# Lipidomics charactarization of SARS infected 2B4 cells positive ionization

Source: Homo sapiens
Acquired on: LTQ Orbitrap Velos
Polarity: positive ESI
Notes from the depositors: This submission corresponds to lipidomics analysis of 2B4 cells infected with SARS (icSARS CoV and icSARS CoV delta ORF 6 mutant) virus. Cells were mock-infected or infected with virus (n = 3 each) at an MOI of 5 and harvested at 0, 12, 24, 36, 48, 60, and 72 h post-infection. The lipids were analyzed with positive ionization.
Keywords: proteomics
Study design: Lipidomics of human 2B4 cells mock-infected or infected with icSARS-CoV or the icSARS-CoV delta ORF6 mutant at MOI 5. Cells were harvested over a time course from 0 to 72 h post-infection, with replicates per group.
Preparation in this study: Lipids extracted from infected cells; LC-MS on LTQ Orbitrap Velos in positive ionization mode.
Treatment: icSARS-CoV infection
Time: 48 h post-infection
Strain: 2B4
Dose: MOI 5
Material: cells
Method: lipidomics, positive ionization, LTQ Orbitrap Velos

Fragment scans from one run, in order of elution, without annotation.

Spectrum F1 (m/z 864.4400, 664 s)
449.9734 (8), 520.4902 (11), 599.3232 (8), 653.6200 (36), 679.6561 (49), 750.5276 (10), 763.7198 (11), 788.5694 (9), 808.4656 (12), 818.5079 (7), 820.5018 (10), 829.2883 (45), 831.5645 (9), 846.4558 (55), 847.5461 (100), 852.6934 (10), 858.0211 (8), 864.4327 (32)

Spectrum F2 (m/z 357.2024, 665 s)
119.0376 (7), 126.0467 (13), 161.0311 (5), 184.0588 (82), 195.0763 (85), 213.0708 (100), 223.0368 (21), 238.0599 (18), 241.0652 (8), 266.0707 (78), 269.0854 (5), 284.0681 (11), 301.1308 (5), 311.1378 (5), 321.1902 (5), 322.1401 (8), 339.1765 (30), 340.1175 (5)

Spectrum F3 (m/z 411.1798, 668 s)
105.0462 (3), 111.0234 (9), 133.0213 (100), 201.0822 (3), 215.0460 (3), 243.0687 (28), 261.0768 (31), 277.0807 (8), 392.3541 (4), 393.2177 (19)

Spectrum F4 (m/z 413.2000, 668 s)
111.0162 (4), 119.0578 (27), 129.0219 (14), 133.0268 (26), 133.9937 (5), 145.0743 (3), 151.0466 (3), 173.0796 (7), 199.0869 (11), 215.0527 (7), 227.0595 (6), 245.1044 (13), 261.0857 (5), 263.1158 (14), 277.0995 (2), 279.1135 (100), 394.2316 (2), 395.2176 (32)

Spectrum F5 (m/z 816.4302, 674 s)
184.1335 (5), 402.2264 (3), 415.2866 (3), 432.2466 (3), 605.6301 (11), 611.2833 (3), 629.7009 (5), 630.6420 (7), 631.6049 (100), 647.0970 (4), 662.8251 (5), 681.3443 (4), 707.4494 (3), 753.3994 (5), 763.6533 (4), 781.4379 (14), 798.4459 (15), 799.3846 (12)

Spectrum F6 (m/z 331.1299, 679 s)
83.0428 (8), 101.0718 (4), 174.9652 (56), 180.9760 (6), 226.9745 (6), 231.0155 (36), 249.1576 (3), 253.1182 (4), 271.1378 (9), 274.1620 (3), 275.0352 (100), 285.1290 (10), 295.2107 (3), 301.1980 (3), 303.1230 (5), 312.1753 (10), 313.1402 (38), 314.1869 (3)

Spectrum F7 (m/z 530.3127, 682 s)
191.0697 (8), 361.1740 (9), 363.1719 (32), 379.1927 (11), 389.2399 (11), 454.1942 (15), 457.2830 (19), 484.3196 (11), 493.4618 (8), 494.3014 (10), 495.2952 (27), 496.1130 (9), 499.3751 (9), 500.2769 (25), 511.3825 (12), 512.3259 (88), 513.2986 (100), 521.4399 (12)

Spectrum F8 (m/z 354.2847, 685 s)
103.0673 (100), 175.0670 (78), 337.1489 (41)

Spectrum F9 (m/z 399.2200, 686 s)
119.0410 (100), 120.0252 (4), 128.9822 (7), 132.9858 (5), 151.0144 (3), 261.0559 (20), 263.0746 (12), 279.0663 (29), 299.1140 (6), 329.1065 (3), 353.1540 (3), 361.2928 (3), 363.1854 (2), 381.1760 (15)

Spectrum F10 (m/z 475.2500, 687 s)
119.0441 (3), 132.9998 (18), 134.0080 (10), 193.0594 (4), 194.0535 (4), 279.1011 (4), 324.1042 (4), 325.0967 (5), 339.1632 (4), 363.1533 (13), 398.1916 (4), 415.1989 (8), 416.2297 (27), 419.2330 (100), 429.2357 (4), 457.2399 (22), 458.2109 (81), 458.8122 (4)

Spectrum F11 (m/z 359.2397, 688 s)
271.0446 (4), 276.9972 (5), 285.0821 (10), 287.2134 (5), 295.1151 (4), 299.1414 (9), 301.2112 (4), 303.1031 (19), 313.1615 (15), 315.1610 (5), 317.1419 (5), 321.1845 (10), 323.1959 (10), 327.1076 (6), 331.0840 (8), 340.2038 (4), 341.1472 (100), 342.1115 (14)

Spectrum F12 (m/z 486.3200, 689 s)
191.1406 (10), 319.0535 (12), 399.1882 (8), 412.1970 (16), 415.3723 (8), 423.2884 (12), 426.2533 (9), 430.2611 (13), 440.2497 (23), 442.3172 (12), 450.3416 (15), 451.2511 (31), 456.3558 (11), 458.3590 (8), 468.2867 (100), 469.2474 (83), 477.2663 (13), 477.9649 (8)

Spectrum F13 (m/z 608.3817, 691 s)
396.1623 (16), 413.3681 (9), 414.1931 (32), 415.1388 (10), 433.1160 (11), 460.2303 (61), 471.1826 (54), 489.1855 (17), 527.3644 (9), 535.2448 (15), 552.3575 (10), 555.4562 (11), 562.3566 (12), 572.2411 (13), 573.3089 (89), 578.4001 (11), 590.3154 (70), 591.2987 (100)

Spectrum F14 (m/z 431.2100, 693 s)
119.0361 (12), 133.0374 (12), 134.0320 (9), 135.0853 (9), 281.1165 (9), 297.0998 (26), 311.2940 (8), 319.0040 (11), 320.8970 (22), 342.9990 (8), 357.1815 (52), 371.1923 (8), 375.1006 (9), 385.1780 (25), 395.1583 (9), 413.1874 (100), 414.1624 (43), 415.0059 (9)

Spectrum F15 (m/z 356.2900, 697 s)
103.0585 (100), 104.0561 (45), 105.0648 (33), 119.0098 (7), 175.0573 (51), 176.0970 (51), 177.0853 (51), 222.0979 (5), 266.1348 (11), 268.1009 (9), 300.2106 (8), 310.1878 (8), 320.2573 (7), 321.2044 (5), 326.1017 (7), 328.2354 (5), 338.2233 (87), 339.2112 (93)

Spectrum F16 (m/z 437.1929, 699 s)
210.1405 (14), 227.2413 (5), 228.1669 (8), 303.0836 (7), 325.0083 (5), 363.2289 (39), 367.2554 (10), 377.2195 (8), 381.2036 (16), 388.1932 (7), 391.3495 (15), 401.1689 (14), 402.2778 (7), 405.1861 (10), 409.2058 (5), 418.2636 (18), 419.2224 (100), 420.2481 (17)

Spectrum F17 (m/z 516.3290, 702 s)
305.2357 (3), 373.1766 (18), 443.2872 (33), 457.2465 (3), 460.2984 (3), 470.3053 (2), 481.2845 (4), 498.2312 (9), 499.3403 (100), 507.4826 (4)

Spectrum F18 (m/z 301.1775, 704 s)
109.0864 (3), 173.1385 (6), 193.0868 (6), 217.0935 (5), 227.0839 (4), 231.1228 (4), 240.2339 (3), 241.1291 (8), 243.2228 (4), 245.0871 (13), 255.1391 (48), 257.1533 (4), 259.2078 (7), 265.1183 (9), 273.1375 (15), 282.2295 (6), 283.1241 (100), 284.1978 (6)

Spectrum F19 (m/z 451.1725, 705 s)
257.1994 (7), 283.1891 (10), 301.1653 (9), 317.1526 (10), 333.2376 (7), 337.1596 (7), 377.2173 (18), 381.3055 (6), 391.1876 (17), 394.2805 (7), 395.1271 (35), 405.1900 (15), 406.3538 (12), 407.3138 (8), 415.2473 (15), 432.2321 (20), 433.2396 (100), 434.2063 (40)

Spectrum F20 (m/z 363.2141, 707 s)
177.0354 (4), 195.0535 (10), 221.0499 (4), 241.1335 (4), 249.0940 (19), 257.1507 (4), 259.1178 (11), 263.0684 (20), 293.0693 (57), 303.1161 (4), 307.0713 (63), 317.1974 (32), 327.0520 (6), 331.1336 (5), 333.1559 (100), 335.1658 (15), 345.1648 (41), 346.2650 (4)

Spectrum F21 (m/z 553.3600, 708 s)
103.0752 (8), 107.0488 (4), 120.0468 (5), 131.1064 (8), 133.0652 (5), 135.0803 (35), 136.0834 (17), 138.0579 (7), 173.0963 (15), 174.0995 (7), 221.1517 (5), 233.1515 (10), 245.1510 (9), 265.1796 (92), 266.1829 (100), 303.2278 (6), 311.1852 (6), 312.1894 (8)

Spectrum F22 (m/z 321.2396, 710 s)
111.0032 (3), 133.0321 (4), 161.0352 (3), 221.1049 (21), 233.1350 (5), 247.1005 (4), 251.1397 (100), 261.1315 (5), 263.1461 (3), 265.1159 (13), 275.1252 (7), 277.2172 (3), 279.1843 (5), 285.1845 (5), 291.2172 (15), 293.1588 (11), 303.1896 (94), 304.1953 (3)

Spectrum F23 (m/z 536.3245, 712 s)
115.0754 (100), 149.0447 (21), 157.0861 (3), 167.0550 (6), 184.0744 (4), 189.0936 (4), 221.0863 (4), 223.0630 (6), 231.1042 (3), 281.0511 (29), 299.0614 (44), 341.0140 (3), 344.9767 (12), 359.0278 (8), 415.0368 (18), 460.9500 (7), 461.9512 (4), 520.9175 (39)

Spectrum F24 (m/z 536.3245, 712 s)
281.0207 (6), 480.3363 (3), 501.2479 (100), 503.0655 (10), 518.4429 (10), 519.1754 (27)

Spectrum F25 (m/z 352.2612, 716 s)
270.2566 (100), 271.2578 (3), 288.2563 (2), 306.1775 (5), 317.2748 (2), 322.1943 (2), 334.2158 (23), 335.2277 (35)

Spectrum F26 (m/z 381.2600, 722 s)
185.0815 (18), 261.1487 (18), 279.1430 (46), 280.1547 (92), 281.1436 (20), 307.1257 (13), 321.2455 (12), 325.1432 (14), 335.2140 (27), 339.2024 (6), 345.2271 (13), 349.2281 (16), 350.2652 (10), 351.2361 (4), 353.2196 (7), 362.2593 (30), 363.2442 (100), 364.1795 (17)

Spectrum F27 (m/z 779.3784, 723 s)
209.1422 (16), 327.1851 (23), 365.2792 (17), 401.2419 (26), 555.2922 (14), 594.6089 (15), 611.3340 (89), 643.2520 (11), 645.3026 (20), 719.6189 (22), 720.4819 (15), 723.4587 (14), 733.2643 (29), 735.5170 (15), 743.3836 (12), 744.4505 (43), 761.3437 (100), 762.4233 (52)

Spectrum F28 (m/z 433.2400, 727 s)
119.0218 (100), 208.9713 (3), 223.0735 (4), 253.0854 (59), 265.1839 (3), 283.0894 (60), 284.0827 (2), 299.0852 (23), 315.1245 (5), 320.8721 (7), 322.8738 (4), 363.1228 (4), 377.1113 (3), 387.1922 (3), 397.2829 (3), 398.1844 (3), 415.2300 (21), 416.1884 (31)

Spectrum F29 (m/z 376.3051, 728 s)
117.0189 (26), 151.0074 (100), 215.0618 (6), 241.0231 (11), 276.1709 (6), 316.1160 (6), 317.1444 (9), 320.1295 (17), 321.0981 (10), 330.1754 (21), 331.1606 (6), 332.2357 (8), 335.1074 (35), 340.2460 (7), 341.2221 (87), 348.1612 (10), 358.1444 (73), 359.1672 (56)

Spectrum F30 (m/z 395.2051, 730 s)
132.9773 (2), 153.0307 (3), 155.0509 (21), 171.0544 (2), 199.1230 (3), 225.0879 (100), 225.9272 (3), 245.0863 (3), 255.1310 (3), 261.0941 (4), 321.1964 (7), 335.1698 (3), 339.2295 (3), 349.2400 (4), 363.2498 (3), 377.2235 (13)

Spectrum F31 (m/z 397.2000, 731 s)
97.0489 (4), 110.9977 (3), 119.0452 (100), 132.9972 (17), 151.0202 (3), 199.0764 (3), 225.0709 (2), 226.0836 (3), 227.0500 (3), 229.0589 (4), 247.0804 (19), 263.0931 (18), 277.0864 (6), 337.2490 (3), 341.1198 (3), 351.2156 (4), 361.2047 (6), 379.2100 (25)

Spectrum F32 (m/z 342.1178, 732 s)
97.0145 (43), 98.0205 (52), 116.0077 (49), 133.0082 (100), 150.0227 (24), 151.0157 (34), 178.0083 (11), 235.0734 (21), 236.0537 (19), 248.0657 (8), 265.0777 (50), 266.0736 (21), 281.1487 (10), 285.1112 (7), 296.1398 (10), 323.1811 (43), 324.1615 (66), 325.1341 (15)

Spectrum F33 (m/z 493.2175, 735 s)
107.0732 (9), 135.0368 (67), 159.0071 (11), 207.0494 (11), 209.0709 (74), 325.1676 (100), 327.1459 (41), 346.2113 (9), 357.0849 (11), 394.2981 (22), 437.2854 (11), 447.3682 (12), 457.2540 (19), 461.1410 (9), 465.2614 (68), 474.3835 (14), 475.2756 (74), 476.2234 (83)

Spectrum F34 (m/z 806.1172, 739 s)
141.0696 (3), 184.0734 (12), 185.0593 (17), 197.0712 (8), 201.0371 (4), 217.0311 (3), 233.0262 (42), 244.0877 (6), 260.0829 (4), 336.1109 (4), 504.1691 (6), 568.1331 (30), 584.1276 (5), 632.0951 (56), 681.0685 (9), 708.1224 (7), 725.1284 (17), 789.0901 (100)

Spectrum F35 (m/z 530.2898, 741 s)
135.0060 (96), 244.1581 (5), 333.2992 (6), 363.1842 (11), 389.2635 (6), 419.2144 (88), 457.2621 (26), 471.3163 (11), 474.4113 (7), 484.2713 (8), 486.3441 (7), 495.2743 (17), 499.3771 (7), 500.3457 (9), 508.8097 (5), 511.3219 (10), 512.3328 (44), 513.3254 (100)

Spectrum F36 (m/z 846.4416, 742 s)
371.1407 (10), 432.2480 (8), 530.3123 (10), 587.7786 (11), 661.5903 (100), 732.3887 (10), 737.4083 (10), 775.5474 (8), 783.4587 (9), 786.6654 (12), 793.4770 (7), 800.3943 (8), 801.4498 (8), 810.8412 (8), 811.4612 (28), 827.6121 (15), 828.4262 (52), 829.5082 (76)

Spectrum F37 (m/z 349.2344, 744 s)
221.1012 (2), 249.1200 (64), 261.1124 (3), 279.1339 (100), 319.1974 (5), 321.2213 (6), 331.1940 (17)

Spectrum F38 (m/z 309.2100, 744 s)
115.0388 (35), 121.1007 (2), 133.1007 (2), 161.0952 (3), 165.0543 (8), 175.1115 (5), 179.1056 (3), 193.1220 (11), 197.0802 (4), 203.1057 (4), 221.1166 (100), 249.1851 (3), 253.1429 (81), 277.1781 (7), 291.1973 (2), 309.2054 (21)

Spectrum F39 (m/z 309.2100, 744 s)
115.0661 (7), 161.0641 (3), 193.1779 (3), 221.0658 (56), 231.1636 (3), 253.0965 (100), 259.1684 (2), 263.2587 (8), 277.1199 (48), 291.1463 (11)

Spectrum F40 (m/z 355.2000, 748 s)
179.0676 (4), 215.0443 (8), 221.1509 (44), 249.1460 (47), 267.1564 (3), 285.0097 (4), 285.1230 (7), 291.2293 (5), 319.2240 (100), 355.2007 (21)

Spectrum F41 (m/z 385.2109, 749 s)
221.1506 (2), 249.1458 (22), 279.1565 (12), 285.1225 (23), 297.1671 (3), 331.2239 (5), 349.2342 (100), 385.2107 (29)

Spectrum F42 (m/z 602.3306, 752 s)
289.0977 (8), 337.1072 (29), 469.2178 (13), 487.2959 (6), 556.3623 (2), 566.1119 (2), 567.2944 (65), 572.4444 (4), 584.2594 (16), 585.3013 (100)

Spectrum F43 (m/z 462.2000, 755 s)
119.0853 (34), 120.0888 (21), 121.0924 (5), 133.0641 (3), 221.1508 (4), 249.1456 (8), 298.1556 (4), 347.2544 (26), 348.2565 (7), 361.2673 (7), 391.2807 (100), 392.2838 (41), 402.9601 (11), 404.9392 (4), 415.3177 (6), 416.3179 (4), 444.0253 (12), 462.2045 (8)

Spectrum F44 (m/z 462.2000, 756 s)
119.0441 (14), 120.0605 (8), 186.1521 (12), 259.1007 (4), 266.0841 (3), 315.2084 (21), 329.1481 (3), 383.1846 (16), 384.2895 (11), 385.1967 (100), 386.1615 (6), 389.2288 (4), 391.3043 (15), 392.3207 (7), 416.2929 (5), 427.2407 (7), 444.2519 (12), 445.2278 (26)

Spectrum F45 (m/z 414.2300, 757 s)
119.1200 (2), 263.1351 (23), 279.1049 (10), 280.1001 (21), 379.2314 (5), 396.2743 (23), 397.1823 (100)

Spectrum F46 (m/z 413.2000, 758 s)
119.0578 (8), 133.0254 (18), 263.1197 (5), 279.0806 (100), 279.7465 (7), 395.2044 (33)

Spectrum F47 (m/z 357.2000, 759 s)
119.0855 (5), 120.0888 (3), 179.0673 (4), 217.0410 (8), 221.1507 (44), 222.1546 (2), 249.1457 (47), 250.1487 (2), 267.1557 (2), 287.1195 (7), 291.2292 (4), 319.2237 (100), 320.2271 (6), 321.2300 (5), 357.1984 (20)

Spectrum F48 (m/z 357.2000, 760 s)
119.0545 (2), 249.1255 (3), 287.1010 (11), 319.2127 (100), 320.2024 (14), 321.2128 (7), 339.1935 (6)

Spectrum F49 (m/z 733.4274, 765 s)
184.0057 (100), 185.0048 (15), 221.0902 (15), 249.0709 (8), 291.1946 (3), 319.1777 (66), 673.5424 (3), 677.3262 (2), 697.4294 (3), 698.3663 (5), 703.2086 (10), 715.2802 (16), 716.4070 (25), 724.6069 (2)

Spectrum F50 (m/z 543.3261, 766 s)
119.0857 (3), 133.0646 (18), 173.0967 (2), 221.1509 (5), 227.0549 (3), 233.1507 (100), 243.1013 (3), 251.1615 (3), 263.1612 (17), 303.2290 (3), 313.1193 (2), 465.2943 (29), 483.3071 (2), 495.3048 (26), 525.3144 (4), 543.3215 (2)

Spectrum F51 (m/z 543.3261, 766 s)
243.0613 (5), 483.1963 (4), 487.1727 (3), 495.2982 (48), 497.3672 (3), 507.2346 (2), 508.3915 (3), 513.3257 (83), 525.3105 (100), 526.3456 (9), 534.7639 (7)

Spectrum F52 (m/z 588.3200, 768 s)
133.0645 (13), 134.0678 (5), 135.0802 (100), 136.0835 (51), 137.0867 (7), 173.0957 (7), 174.0993 (6), 191.1066 (3), 192.1089 (4), 285.1481 (19), 286.1516 (31), 287.1542 (20), 325.1792 (17), 326.1830 (34), 327.1853 (28), 420.2240 (4), 421.2285 (6), 571.2959 (70)

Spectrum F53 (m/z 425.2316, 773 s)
91.0323 (3), 119.0621 (100), 133.0250 (13), 141.0154 (8), 151.0410 (5), 159.0862 (3), 161.0955 (12), 171.0793 (4), 187.0797 (9), 215.0902 (27), 233.0651 (7), 275.1417 (23), 277.1126 (3), 291.1370 (21), 365.1637 (4), 383.1700 (3), 407.2709 (6), 408.3213 (4)

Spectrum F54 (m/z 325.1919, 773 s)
135.0578 (50), 173.0495 (6), 269.0985 (100), 279.2034 (2), 283.1970 (2), 293.1419 (3), 297.1451 (2), 307.1760 (21)

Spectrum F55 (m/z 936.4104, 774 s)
367.1055 (9), 622.2589 (45), 676.6171 (10), 726.3888 (12), 755.4337 (15), 800.6337 (22), 806.5511 (21), 816.9453 (8), 835.3749 (9), 860.6077 (11), 866.7836 (8), 876.7138 (10), 880.5013 (15), 892.6354 (11), 900.5900 (23), 901.5358 (40), 918.3917 (54), 919.5363 (100)

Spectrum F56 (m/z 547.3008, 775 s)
109.9059 (4), 110.8967 (3), 119.0853 (25), 120.9656 (6), 133.0654 (6), 170.0502 (5), 175.9101 (3), 207.9972 (13), 221.1499 (11), 233.1531 (100), 259.1685 (5), 267.9342 (4), 269.1266 (8), 279.2705 (4), 419.6883 (3), 426.4694 (3), 477.2274 (5), 547.2979 (16)

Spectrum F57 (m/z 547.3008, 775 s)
207.9706 (20), 221.0928 (9), 233.1071 (82), 273.1275 (44), 393.2320 (26), 411.3253 (11), 427.2758 (10), 477.2447 (11), 482.5156 (11), 491.3092 (13), 501.2656 (15), 505.3970 (10), 511.3827 (28), 512.3294 (20), 517.2149 (64), 529.2754 (100), 530.2190 (83), 538.2450 (16)

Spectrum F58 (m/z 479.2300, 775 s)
118.9774 (9), 119.0854 (26), 133.0646 (71), 147.0801 (56), 165.0883 (13), 225.0904 (76), 226.0935 (100), 227.1068 (24), 228.1095 (34), 233.1515 (24), 247.1658 (10), 401.9837 (18), 405.1719 (26), 409.1436 (25), 419.9951 (23), 420.2712 (11), 460.9539 (14), 461.0537 (17)

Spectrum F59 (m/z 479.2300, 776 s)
225.0296 (4), 226.0174 (5), 227.0474 (20), 228.0554 (23), 385.1165 (3), 405.1845 (10), 409.2329 (8), 419.1983 (5), 423.2624 (13), 433.2192 (8), 441.3594 (3), 443.2537 (9), 460.5504 (8), 461.2048 (100), 462.2078 (98), 463.0622 (4), 470.5492 (8), 479.2304 (5)

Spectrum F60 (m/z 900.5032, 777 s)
414.7012 (11), 601.4342 (7), 622.3396 (13), 659.5118 (8), 715.5914 (8), 741.5364 (6), 763.4538 (7), 767.2156 (9), 795.5314 (7), 837.6349 (7), 844.3451 (16), 856.5352 (8), 864.3010 (14), 865.4730 (21), 868.4372 (7), 880.1561 (8), 882.4818 (100), 883.6577 (48)
